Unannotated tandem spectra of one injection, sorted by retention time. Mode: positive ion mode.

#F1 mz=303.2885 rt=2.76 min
88.1137 36
107.0727 88
133.0982 24
138.0570 18
138.9634 28
138.9731 54
139.0039 31
147.0403 32
178.0614 21
180.9773 72
181.0087 14
182.9890 14
199.0277 30
242.9658 100
243.0301 41
244.1370 8
268.2314 17
286.1716 53

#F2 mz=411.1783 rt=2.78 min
105.0754 16
119.0868 7
121.1061 4
133.0658 82
202.9505 5
286.9806 8
309.2172 11
310.1965 13
310.2158 6
350.9333 16
350.9783 11
411.1761 100

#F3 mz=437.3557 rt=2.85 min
121.0990 4
150.0255 4
256.9561 9
256.9693 8
419.3580 4
420.2699 11
437.3587 100

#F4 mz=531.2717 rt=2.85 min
119.0854 55
133.0645 12
235.1463 3
243.1026 2
263.1282 9
307.1173 5
397.2001 10
411.1800 8
531.2727 100

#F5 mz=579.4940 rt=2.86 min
120.0942 1
139.1103 1
171.1000 1
185.1172 1
185.1282 2
407.3734 2
445.3901 3
447.3791 1
463.3884 2
507.4314 2
519.2465 7
519.2608 1
534.2861 7
543.4644 6
543.4910 2
561.4782 26
561.5253 1
579.4970 100

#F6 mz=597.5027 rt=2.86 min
137.0587 23
281.2387 11
281.2490 25
299.2543 13
317.2638 14
317.2811 17
403.3442 17
403.3708 26
404.3584 100
537.2599 15
544.3699 26
561.4885 23
562.4747 16
562.4944 53
562.5251 11
579.3995 16
579.4925 33
580.4814 16

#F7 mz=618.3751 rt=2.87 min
88.0792 1
88.1129 37
338.2408 2
531.2668 5
618.3719 100

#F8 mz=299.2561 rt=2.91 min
57.0718 6
81.0711 5
83.0886 5
95.0854 5
96.9520 16
97.1028 4
130.9392 79
163.1460 6
179.1441 4
187.0014 100
243.0635 36
245.2375 5
247.2445 12
263.2406 7
265.2500 9
281.2489 26
282.2780 49
299.2546 8

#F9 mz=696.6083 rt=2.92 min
83.0841 1
100.1127 12
281.2567 2
299.2595 2
317.2817 3
355.2047 3
356.2198 3
579.4459 1
581.5450 8
611.4082 1
635.4771 1
636.4227 1
636.4526 32
636.4876 3
636.5002 2
696.6129 100

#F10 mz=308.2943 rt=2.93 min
55.0556 2
81.0721 5
83.9900 2
88.1139 3
91.0548 10
98.9777 11
100.1332 8
111.1191 8
121.1028 3
137.0513 6
187.9906 7
188.0380 4
207.1514 15
291.2646 42
291.2762 14
308.2944 100

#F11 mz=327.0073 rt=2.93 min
98.9854 100
151.0585 3
152.0623 13
174.9923 49
175.0162 7
187.0281 8
215.0199 3
229.0934 6
233.0364 3
250.9986 35
251.0140 9
310.2371 10
327.0056 69

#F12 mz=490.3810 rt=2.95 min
83.0959 13
100.1133 76
323.2089 8
391.2795 40
434.1830 29
446.3322 20
455.3255 100

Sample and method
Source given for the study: Homo sapiens
Dataset: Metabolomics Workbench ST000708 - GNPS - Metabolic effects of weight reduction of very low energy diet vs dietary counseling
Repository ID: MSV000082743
